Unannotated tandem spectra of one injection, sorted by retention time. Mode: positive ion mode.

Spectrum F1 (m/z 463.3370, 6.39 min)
peak 91.059 I=10000 | peak 95.088 I=5728 | peak 105.075 I=7700 | peak 143.093 I=5269 | peak 145.107 I=8481 | peak 147.120 I=4653 | peak 157.108 I=5508 | peak 169.109 I=5020 | peak 171.122 I=5283 | peak 185.139 I=6704.

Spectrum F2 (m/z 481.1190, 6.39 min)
peak 291.975 I=784 | peak 292.986 I=2898 | peak 293.988 I=2097 | peak 305.992 I=3147 | peak 320.012 I=1572 | peak 334.027 I=1257 | peak 342.084 I=750 | peak 376.073 I=10000 | peak 377.071 I=1848 | peak 378.075 I=886.

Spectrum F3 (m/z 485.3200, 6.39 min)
peak 84.086 I=7051 | peak 120.099 I=3579 | peak 130.097 I=9790 | peak 137.088 I=4316 | peak 275.185 I=4421 | peak 278.890 I=3684 | peak 296.995 I=3789 | peak 347.836 I=10000 | peak 369.084 I=4526 | peak 438.277 I=4211.

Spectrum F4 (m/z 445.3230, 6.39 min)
peak 91.058 I=9697 | peak 93.074 I=6846 | peak 105.075 I=9932 | peak 119.090 I=5454 | peak 131.091 I=6914 | peak 145.105 I=10000 | peak 169.103 I=5366 | peak 171.122 I=5903 | peak 183.122 I=5635 | peak 185.141 I=7051.

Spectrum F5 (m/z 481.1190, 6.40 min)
peak 84.085 I=697 | peak 251.958 I=708 | peak 291.973 I=1066 | peak 292.982 I=3079 | peak 293.978 I=933 | peak 293.996 I=1516 | peak 305.995 I=4514 | peak 334.022 I=1483 | peak 376.072 I=10000 | peak 377.079 I=1378.

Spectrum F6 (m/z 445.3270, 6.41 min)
peak 91.060 I=5664 | peak 105.075 I=10000 | peak 107.091 I=4104 | peak 119.092 I=4963 | peak 131.089 I=6157 | peak 145.106 I=9111 | peak 155.090 I=3882 | peak 157.108 I=4453 | peak 183.124 I=3984 | peak 223.154 I=4746.

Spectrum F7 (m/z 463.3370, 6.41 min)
peak 91.059 I=8882 | peak 93.074 I=7344 | peak 105.074 I=10000 | peak 131.091 I=5684 | peak 133.109 I=5767 | peak 143.089 I=7896 | peak 145.108 I=8291 | peak 171.124 I=5386 | peak 183.125 I=8906 | peak 211.159 I=5967.

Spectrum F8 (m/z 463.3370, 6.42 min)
peak 91.060 I=6265 | peak 95.091 I=4204 | peak 105.074 I=10000 | peak 107.092 I=6064 | peak 119.090 I=4602 | peak 133.107 I=6841 | peak 145.108 I=6611 | peak 157.107 I=4702 | peak 171.124 I=5762 | peak 197.139 I=4363.

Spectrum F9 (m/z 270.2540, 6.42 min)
peak 70.066 I=2418 | peak 79.058 I=744 | peak 81.070 I=1000 | peak 86.063 I=790 | peak 88.081 I=10000 | peak 95.088 I=3210 | peak 107.071 I=767 | peak 147.075 I=721 | peak 196.080 I=814 | peak 228.116 I=1209.

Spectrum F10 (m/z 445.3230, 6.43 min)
peak 91.057 I=7734 | peak 93.075 I=7798 | peak 105.075 I=10000 | peak 131.091 I=6782 | peak 133.105 I=5874 | peak 143.091 I=7485 | peak 145.105 I=7310 | peak 169.108 I=5986 | peak 183.122 I=7046 | peak 195.123 I=6714.

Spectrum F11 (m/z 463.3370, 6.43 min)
peak 93.074 I=8594 | peak 95.090 I=9785 | peak 105.075 I=8633 | peak 107.090 I=7324 | peak 119.091 I=8135 | peak 133.106 I=8765 | peak 145.107 I=10000 | peak 171.120 I=6855 | peak 183.125 I=6685 | peak 185.139 I=7920.

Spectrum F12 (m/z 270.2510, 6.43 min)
peak 67.059 I=1578 | peak 70.073 I=1282 | peak 88.081 I=10000 | peak 95.085 I=663 | peak 97.107 I=755 | peak 98.071 I=618 | peak 113.061 I=847 | peak 120.957 I=984 | peak 128.062 I=663 | peak 196.085 I=687.

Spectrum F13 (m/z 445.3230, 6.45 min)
peak 91.058 I=6821 | peak 93.074 I=7031 | peak 95.090 I=7300 | peak 105.074 I=9336 | peak 119.091 I=10000 | peak 131.091 I=6553 | peak 133.105 I=5889 | peak 143.093 I=7349 | peak 145.107 I=9648 | peak 183.121 I=6670.

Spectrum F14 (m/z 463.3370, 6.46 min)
peak 91.057 I=6069 | peak 93.072 I=6079 | peak 105.074 I=7490 | peak 107.090 I=6890 | peak 119.091 I=5869 | peak 143.091 I=8691 | peak 145.106 I=10000 | peak 171.124 I=5659 | peak 183.123 I=7090 | peak 197.140 I=5972.

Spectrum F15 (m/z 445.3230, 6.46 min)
peak 91.058 I=5923 | peak 93.074 I=6748 | peak 105.075 I=10000 | peak 119.090 I=4604 | peak 131.090 I=5737 | peak 143.092 I=5679 | peak 145.107 I=7056 | peak 157.106 I=5068 | peak 171.125 I=5405 | peak 197.138 I=4583.

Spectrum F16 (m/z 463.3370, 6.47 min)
peak 91.059 I=7065 | peak 93.074 I=7490 | peak 105.073 I=7983 | peak 119.090 I=7998 | peak 131.092 I=6641 | peak 133.107 I=6934 | peak 143.091 I=7432 | peak 145.108 I=10000 | peak 159.123 I=7432 | peak 169.107 I=7651.

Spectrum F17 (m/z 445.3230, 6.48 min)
peak 91.058 I=7866 | peak 93.075 I=10000 | peak 105.073 I=7349 | peak 107.090 I=5669 | peak 131.091 I=6562 | peak 133.107 I=6738 | peak 143.090 I=7041 | peak 145.108 I=9619 | peak 157.106 I=5781 | peak 195.125 I=6060.

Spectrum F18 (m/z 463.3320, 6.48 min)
peak 91.057 I=7031 | peak 93.074 I=7583 | peak 105.075 I=7993 | peak 119.091 I=5986 | peak 131.091 I=6504 | peak 143.091 I=6367 | peak 145.106 I=10000 | peak 169.104 I=7339 | peak 183.124 I=5566 | peak 197.139 I=5303.

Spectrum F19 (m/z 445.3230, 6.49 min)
peak 91.058 I=6284 | peak 93.074 I=5273 | peak 105.074 I=10000 | peak 117.073 I=4678 | peak 119.091 I=6387 | peak 131.090 I=6729 | peak 133.106 I=4639 | peak 143.093 I=5112 | peak 145.108 I=7764 | peak 155.093 I=4841.

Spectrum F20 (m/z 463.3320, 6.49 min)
peak 91.059 I=5596 | peak 93.075 I=7734 | peak 105.074 I=10000 | peak 107.090 I=5103 | peak 131.090 I=6294 | peak 143.091 I=7563 | peak 145.107 I=8628 | peak 171.125 I=7505 | peak 183.122 I=9150 | peak 197.138 I=5200.

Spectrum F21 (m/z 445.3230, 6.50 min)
peak 91.059 I=6323 | peak 93.073 I=5112 | peak 105.076 I=10000 | peak 119.090 I=5249 | peak 131.091 I=5532 | peak 145.108 I=8291 | peak 155.092 I=4639 | peak 157.108 I=5864 | peak 171.123 I=5093 | peak 195.124 I=5972.

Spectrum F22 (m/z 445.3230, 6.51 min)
peak 93.073 I=7363 | peak 105.074 I=10000 | peak 119.091 I=7466 | peak 131.089 I=9819 | peak 133.107 I=5132 | peak 143.091 I=7729 | peak 145.107 I=8843 | peak 157.107 I=8271 | peak 183.127 I=5181 | peak 197.139 I=5146.

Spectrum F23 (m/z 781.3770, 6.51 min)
peak 135.086 I=993 | peak 173.102 I=348 | peak 209.121 I=608 | peak 457.249 I=962 | peak 570.182 I=403 | peak 707.329 I=3386 | peak 708.346 I=1605 | peak 721.357 I=2893 | peak 722.342 I=2061 | peak 781.378 I=10000.

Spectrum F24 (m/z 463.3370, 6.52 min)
peak 91.059 I=3926 | peak 93.075 I=4265 | peak 105.075 I=5825 | peak 107.091 I=4609 | peak 119.093 I=5850 | peak 131.091 I=4463 | peak 133.108 I=4414 | peak 143.092 I=4788 | peak 145.106 I=10000 | peak 169.107 I=4956.

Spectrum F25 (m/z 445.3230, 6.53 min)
peak 91.060 I=5581 | peak 93.073 I=7056 | peak 95.090 I=4167 | peak 105.074 I=10000 | peak 119.090 I=7324 | peak 131.092 I=7168 | peak 143.091 I=6323 | peak 145.107 I=7646 | peak 157.107 I=4988 | peak 171.122 I=4573.

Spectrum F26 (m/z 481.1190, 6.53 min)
peak 251.956 I=403 | peak 252.964 I=702 | peak 291.976 I=457 | peak 292.985 I=2715 | peak 293.990 I=1227 | peak 305.993 I=1970 | peak 334.022 I=514 | peak 376.073 I=10000 | peak 377.077 I=1559 | peak 378.072 I=884.

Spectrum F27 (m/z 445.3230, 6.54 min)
peak 91.058 I=6401 | peak 93.075 I=5713 | peak 105.075 I=10000 | peak 107.090 I=6123 | peak 119.091 I=5796 | peak 131.092 I=7871 | peak 143.092 I=4297 | peak 145.106 I=9233 | peak 183.123 I=5669 | peak 195.125 I=4075.

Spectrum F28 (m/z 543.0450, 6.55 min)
peak 209.125 I=2064 | peak 345.126 I=1505 | peak 412.017 I=10000 | peak 413.024 I=1355 | peak 440.016 I=3208 | peak 455.027 I=1484 | peak 456.017 I=3743 | peak 457.028 I=2194 | peak 481.041 I=3936 | peak 528.013 I=2279.

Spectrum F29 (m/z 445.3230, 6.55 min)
peak 91.059 I=4490 | peak 95.091 I=4329 | peak 105.074 I=10000 | peak 133.106 I=3831 | peak 145.108 I=7520 | peak 155.094 I=4944 | peak 157.108 I=4031 | peak 159.124 I=4341 | peak 185.140 I=3916 | peak 197.140 I=4519.

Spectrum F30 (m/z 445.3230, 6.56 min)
peak 91.059 I=9771 | peak 93.075 I=8936 | peak 105.075 I=6494 | peak 119.090 I=7651 | peak 131.091 I=10000 | peak 133.107 I=6875 | peak 143.091 I=7305 | peak 145.106 I=9736 | peak 159.124 I=5786 | peak 183.123 I=6675.
